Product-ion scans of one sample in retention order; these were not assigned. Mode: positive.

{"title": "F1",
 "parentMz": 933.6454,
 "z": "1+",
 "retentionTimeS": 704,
 "MZ": [933.643,933.800,933.877],
 "relInt": [100.0,4.7,4.0]}

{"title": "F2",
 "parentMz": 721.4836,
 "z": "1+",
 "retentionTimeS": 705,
 "MZ": [109.100,283.224,285.241,309.239,397.272,447.291,467.260,469.275,493.274,495.288,721.481],
 "relInt": [4.5,4.6,11.2,5.9,15.5,4.1,31.3,85.2,57.1,14.4,100.0]}

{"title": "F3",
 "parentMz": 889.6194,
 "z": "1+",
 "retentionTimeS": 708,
 "MZ": [241.878,437.202,889.616],
 "relInt": [0.5,0.7,100.0]}

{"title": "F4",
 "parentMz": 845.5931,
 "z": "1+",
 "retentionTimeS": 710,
 "MZ": [845.591,845.729,845.793],
 "relInt": [100.0,4.3,3.6]}

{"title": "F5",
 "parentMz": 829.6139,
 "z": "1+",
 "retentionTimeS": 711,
 "MZ": [58.037,74.055,75.958,101.016,133.001,195.099,200.900,238.228,247.969,321.238,337.272,383.857,496.304,531.362,548.901,657.500,829.619],
 "relInt": [4.2,7.5,4.3,4.5,4.8,11.8,4.7,5.2,5.8,27.9,13.5,4.4,5.4,100.0,4.5,29.3,63.1]}

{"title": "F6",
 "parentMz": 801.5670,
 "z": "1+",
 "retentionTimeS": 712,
 "MZ": [601.384,801.565],
 "relInt": [0.6,100.0]}

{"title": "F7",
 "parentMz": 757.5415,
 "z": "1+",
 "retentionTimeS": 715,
 "MZ": [557.357,757.539],
 "relInt": [0.6,100.0]}

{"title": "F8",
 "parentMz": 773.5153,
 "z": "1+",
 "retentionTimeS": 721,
 "MZ": [104.106,239.237,285.240,313.273,469.275,497.306,517.275,545.301,547.425,773.510],
 "relInt": [6.8,5.4,4.9,13.0,20.7,100.0,38.5,6.5,6.1,82.5]}

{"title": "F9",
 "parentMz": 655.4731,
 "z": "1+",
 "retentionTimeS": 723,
 "MZ": [64.903,65.072,78.878,82.974,94.030,112.985,144.186,324.960,367.107,431.329,487.354,499.118,539.725,572.168,572.431,623.349,627.425,655.469],
 "relInt": [4.3,5.1,5.2,4.7,5.5,4.9,4.9,5.4,5.1,4.9,15.8,5.0,5.4,5.4,6.1,23.5,5.7,100.0]}

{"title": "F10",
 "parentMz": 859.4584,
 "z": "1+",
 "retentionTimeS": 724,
 "MZ": [270.984,301.212,321.177,329.025,583.248,603.217,859.452],
 "relInt": [13.0,6.5,9.1,8.1,100.0,35.3,72.6]}

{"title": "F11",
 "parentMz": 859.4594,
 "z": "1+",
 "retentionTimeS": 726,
 "MZ": [270.984,301.210,321.179,329.026,583.249,584.245,603.217,859.455],
 "relInt": [17.9,6.0,14.5,11.0,100.0,4.4,34.9,51.6]}

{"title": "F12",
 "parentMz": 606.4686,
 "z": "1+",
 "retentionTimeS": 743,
 "MZ": [334.234,348.249,606.471],
 "relInt": [17.5,42.7,100.0]}

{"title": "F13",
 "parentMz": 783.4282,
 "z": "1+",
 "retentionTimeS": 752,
 "MZ": [270.985,273.179,329.027,555.218,556.221,783.425],
 "relInt": [10.3,8.3,4.5,100.0,17.0,44.1]}

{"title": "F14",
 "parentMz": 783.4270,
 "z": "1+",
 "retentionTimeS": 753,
 "MZ": [270.984,273.179,329.026,555.218,556.221,783.425],
 "relInt": [11.0,9.7,5.2,100.0,21.7,46.2]}

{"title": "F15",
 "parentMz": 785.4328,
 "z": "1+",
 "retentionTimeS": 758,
 "MZ": [270.984,272.981,273.179,555.218,556.221,557.219,785.429],
 "relInt": [8.2,5.0,9.2,21.3,47.7,100.0,77.5]}

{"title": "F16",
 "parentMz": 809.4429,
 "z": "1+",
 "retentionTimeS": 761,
 "MZ": [270.984,273.178,299.193,329.026,555.217,581.233,809.438],
 "relInt": [16.4,7.7,9.6,10.3,100.0,58.3,69.7]}

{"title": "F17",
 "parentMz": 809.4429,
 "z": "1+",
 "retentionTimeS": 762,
 "MZ": [270.984,273.178,299.195,329.026,555.217,556.223,581.233,582.236,809.440],
 "relInt": [18.5,5.9,7.8,8.6,100.0,6.4,55.0,5.8,73.1]}

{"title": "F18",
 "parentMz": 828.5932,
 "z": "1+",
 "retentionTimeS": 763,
 "MZ": [50.954,81.059,83.911,86.021,119.880,136.019,161.042,221.877,232.116,400.315,439.149,457.140,491.474,494.298,549.067,664.338,741.822,784.616,828.590],
 "relInt": [2.5,2.7,2.8,3.0,3.3,3.1,3.4,3.2,2.8,16.2,3.2,3.4,3.6,5.4,2.8,2.9,3.4,3.5,100.0]}

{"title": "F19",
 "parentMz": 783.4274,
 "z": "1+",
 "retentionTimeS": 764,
 "MZ": [270.984,273.179,329.026,555.217,556.221,557.219,783.425],
 "relInt": [12.4,10.2,5.4,100.0,30.3,8.9,44.5]}

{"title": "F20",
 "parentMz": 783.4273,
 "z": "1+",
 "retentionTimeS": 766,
 "MZ": [270.985,273.179,329.026,555.218,556.221,557.219,783.425],
 "relInt": [11.5,10.4,5.4,100.0,27.8,8.2,45.7]}

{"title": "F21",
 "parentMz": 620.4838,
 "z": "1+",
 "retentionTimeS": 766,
 "MZ": [334.233,348.249,362.265,620.485],
 "relInt": [4.8,23.0,34.9,100.0]}

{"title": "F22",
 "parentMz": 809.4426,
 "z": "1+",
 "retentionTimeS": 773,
 "MZ": [270.984,273.178,299.193,329.026,555.217,556.220,581.232,582.236,809.439],
 "relInt": [18.8,7.2,9.6,8.7,100.0,12.0,57.9,8.5,69.6]}

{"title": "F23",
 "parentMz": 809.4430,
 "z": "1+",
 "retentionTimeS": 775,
 "MZ": [270.984,273.179,288.995,299.194,329.025,555.218,556.220,581.233,582.238,809.439],
 "relInt": [16.7,7.5,4.1,10.0,9.3,100.0,8.3,61.7,4.7,72.8]}

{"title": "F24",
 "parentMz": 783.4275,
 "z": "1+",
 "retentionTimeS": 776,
 "MZ": [270.984,273.179,329.026,555.218,556.221,783.425],
 "relInt": [10.8,9.1,4.9,100.0,24.4,45.5]}

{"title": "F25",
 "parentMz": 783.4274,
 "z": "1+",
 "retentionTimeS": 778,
 "MZ": [270.985,273.179,329.026,555.218,556.221,783.425],
 "relInt": [10.6,9.1,5.0,100.0,23.6,46.0]}

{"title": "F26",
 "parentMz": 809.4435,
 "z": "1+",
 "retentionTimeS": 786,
 "MZ": [270.985,273.180,299.194,329.025,555.217,581.232,583.247,583.422,809.439],
 "relInt": [17.5,7.1,10.6,11.7,100.0,65.1,5.9,4.6,94.3]}

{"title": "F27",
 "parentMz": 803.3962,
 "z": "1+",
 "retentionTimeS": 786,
 "MZ": [64.085,93.871,214.207,270.984,273.178,293.146,329.025,555.217,575.186,803.394],
 "relInt": [5.0,4.9,4.2,23.8,10.1,13.5,11.1,94.9,100.0,87.9]}

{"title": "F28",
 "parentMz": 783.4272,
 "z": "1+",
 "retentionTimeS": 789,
 "MZ": [270.984,273.179,329.026,555.217,556.221,783.425],
 "relInt": [10.7,8.8,5.9,100.0,19.8,48.8]}

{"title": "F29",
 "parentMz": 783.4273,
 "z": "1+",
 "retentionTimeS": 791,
 "MZ": [270.984,273.179,329.026,555.218,556.221,783.425],
 "relInt": [9.8,7.6,4.7,100.0,16.5,45.7]}

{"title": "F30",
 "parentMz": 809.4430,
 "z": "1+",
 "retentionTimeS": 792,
 "MZ": [270.985,273.177,288.996,299.194,329.026,555.217,581.233,583.247,809.439],
 "relInt": [17.4,9.3,5.1,10.6,9.6,100.0,76.5,5.0,94.9]}

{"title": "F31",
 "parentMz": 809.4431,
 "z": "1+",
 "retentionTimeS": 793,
 "MZ": [270.984,273.179,288.995,299.195,329.025,555.218,581.233,809.440],
 "relInt": [16.0,4.9,4.1,9.6,9.2,100.0,68.3,95.1]}

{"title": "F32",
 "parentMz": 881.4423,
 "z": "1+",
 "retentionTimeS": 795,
 "MZ": [270.984,288.994,321.178,323.194,329.026,603.217,604.220,605.232,606.237,881.439],
 "relInt": [25.4,5.1,12.5,14.0,12.5,100.0,14.8,70.6,10.2,68.4]}

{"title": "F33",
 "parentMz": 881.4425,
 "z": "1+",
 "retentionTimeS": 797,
 "MZ": [270.984,288.994,321.178,323.194,329.025,603.217,604.221,605.233,606.236,881.439],
 "relInt": [35.8,5.1,17.8,18.1,21.6,100.0,29.3,80.1,21.9,57.0]}

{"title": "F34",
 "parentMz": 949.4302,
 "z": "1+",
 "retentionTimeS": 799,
 "MZ": [53.960,101.892,131.957,148.925,187.047,217.995,220.261,220.282,220.844,248.953,266.159,268.169,270.985,321.179,323.193,345.021,434.372,603.217,605.234,881.440],
 "relInt": [4.3,4.7,5.3,5.9,5.5,5.4,8.2,4.8,6.1,6.3,5.1,5.4,14.5,5.8,12.1,14.5,5.5,82.3,62.3,100.0]}

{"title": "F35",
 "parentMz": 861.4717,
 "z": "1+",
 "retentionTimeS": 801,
 "MZ": [270.984,288.995,323.192,329.024,335.255,355.221,356.227,357.237,373.231,375.248,376.251,377.255,555.213,583.249,605.233,633.443,634.445,635.450,861.470],
 "relInt": [16.1,4.3,11.6,12.4,4.6,5.2,7.6,6.2,12.1,20.5,12.6,5.1,7.1,100.0,33.6,19.7,9.9,31.9,61.9]}

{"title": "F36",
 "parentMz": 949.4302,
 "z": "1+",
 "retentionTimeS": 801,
 "MZ": [270.984,323.191,332.323,345.022,427.447,464.446,586.747,603.218,605.233,611.600,647.506,700.232,776.992,881.439],
 "relInt": [12.0,7.0,6.0,10.7,6.2,6.6,6.2,69.1,47.9,7.7,6.6,6.3,6.6,100.0]}

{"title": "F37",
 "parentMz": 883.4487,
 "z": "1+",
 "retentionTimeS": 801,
 "MZ": [73.909,91.955,270.985,274.778,321.179,323.194,329.027,338.113,345.021,367.114,417.121,498.597,576.459,603.216,604.221,605.219,606.235,607.234,643.332,671.302,832.412,883.446],
 "relInt": [5.7,5.7,16.7,6.6,15.5,15.4,10.0,6.4,9.3,6.3,6.1,5.8,5.7,17.6,42.3,88.4,31.6,55.3,6.3,5.7,5.7,100.0]}

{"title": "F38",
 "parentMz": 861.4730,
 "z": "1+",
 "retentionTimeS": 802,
 "MZ": [270.984,301.211,323.194,329.026,373.233,374.236,375.249,376.252,555.213,583.248,605.234,633.443,634.441,635.451,861.470],
 "relInt": [21.2,8.7,9.9,12.2,7.1,5.3,10.6,10.6,5.0,100.0,34.9,12.2,8.6,19.2,66.9]}

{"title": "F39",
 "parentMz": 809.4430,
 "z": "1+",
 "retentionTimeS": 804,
 "MZ": [270.984,273.178,299.194,329.027,555.218,556.220,581.233,581.407,582.228,583.422,809.439],
 "relInt": [19.2,10.2,9.8,9.2,100.0,7.1,76.7,5.4,4.7,6.3,92.9]}

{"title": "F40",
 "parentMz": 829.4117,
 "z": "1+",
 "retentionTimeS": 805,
 "MZ": [270.984,319.162,329.026,555.217,601.201,829.408],
 "relInt": [11.8,12.7,14.0,100.0,13.6,25.5]}

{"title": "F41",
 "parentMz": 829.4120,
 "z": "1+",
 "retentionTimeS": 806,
 "MZ": [270.984,319.162,329.026,555.217,601.202,829.409],
 "relInt": [8.5,12.4,11.1,100.0,15.1,30.2]}

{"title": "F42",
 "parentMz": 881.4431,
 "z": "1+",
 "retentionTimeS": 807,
 "MZ": [270.984,321.178,323.193,329.027,579.212,603.217,604.215,605.233,881.440],
 "relInt": [26.3,14.8,20.9,17.4,4.3,100.0,4.2,74.1,81.1]}

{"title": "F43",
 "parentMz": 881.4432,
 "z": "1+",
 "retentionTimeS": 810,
 "MZ": [270.984,288.996,321.178,323.193,329.025,603.216,605.232,881.438],
 "relInt": [30.6,6.2,12.3,18.0,17.1,100.0,85.4,72.1]}

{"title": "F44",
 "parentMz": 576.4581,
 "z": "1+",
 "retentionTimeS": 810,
 "MZ": [54.995,63.964,80.039,171.032,183.051,199.773,231.250,289.862,348.248,384.076,387.374],
 "relInt": [20.4,18.1,20.2,21.0,20.3,22.3,21.4,19.1,100.0,20.1,21.1]}

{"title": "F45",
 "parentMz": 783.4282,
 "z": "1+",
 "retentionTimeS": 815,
 "MZ": [270.984,273.179,555.217,783.424],
 "relInt": [10.6,7.9,100.0,48.9]}

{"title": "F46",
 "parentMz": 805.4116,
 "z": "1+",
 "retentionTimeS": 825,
 "MZ": [214.270,270.984,273.181,295.162,329.025,555.218,577.202,805.408],
 "relInt": [4.0,23.6,11.9,17.6,11.3,100.0,84.1,72.9]}

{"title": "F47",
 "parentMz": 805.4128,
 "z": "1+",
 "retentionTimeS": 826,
 "MZ": [250.033,270.983,273.177,276.155,295.162,329.025,344.989,555.218,577.201,709.316,725.889,805.407],
 "relInt": [4.2,21.0,6.9,4.1,11.5,11.8,4.1,98.7,100.0,4.1,4.4,97.2]}

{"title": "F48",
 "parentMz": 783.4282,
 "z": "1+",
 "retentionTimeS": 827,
 "MZ": [270.984,273.179,285.241,325.233,329.026,347.217,555.217,557.413,783.425],
 "relInt": [9.2,11.3,4.2,10.4,4.4,11.4,100.0,44.5,52.0]}

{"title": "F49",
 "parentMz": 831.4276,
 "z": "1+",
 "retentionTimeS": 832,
 "MZ": [270.985,273.178,321.178,329.026,555.217,603.217,831.425],
 "relInt": [16.1,6.2,11.5,10.4,100.0,29.4,66.8]}

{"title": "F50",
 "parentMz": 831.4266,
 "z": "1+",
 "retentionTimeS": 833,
 "MZ": [270.984,273.178,321.178,329.026,555.217,556.221,603.217,604.222,831.424],
 "relInt": [17.5,7.0,11.4,10.4,100.0,11.7,45.2,6.4,53.7]}

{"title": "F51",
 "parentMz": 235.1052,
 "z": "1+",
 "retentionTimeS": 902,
 "MZ": [111.053,147.079,151.038,151.074,161.095,175.075,175.111,179.105,189.090,189.126,193.084,207.099,217.083,217.120,235.104],
 "relInt": [15.6,2.4,48.8,2.3,2.6,3.5,3.6,7.2,3.0,3.3,2.6,3.0,3.2,5.3,100.0]}

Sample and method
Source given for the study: environmental samples
Instrument: LTQ Orbitrap Elite
Sample: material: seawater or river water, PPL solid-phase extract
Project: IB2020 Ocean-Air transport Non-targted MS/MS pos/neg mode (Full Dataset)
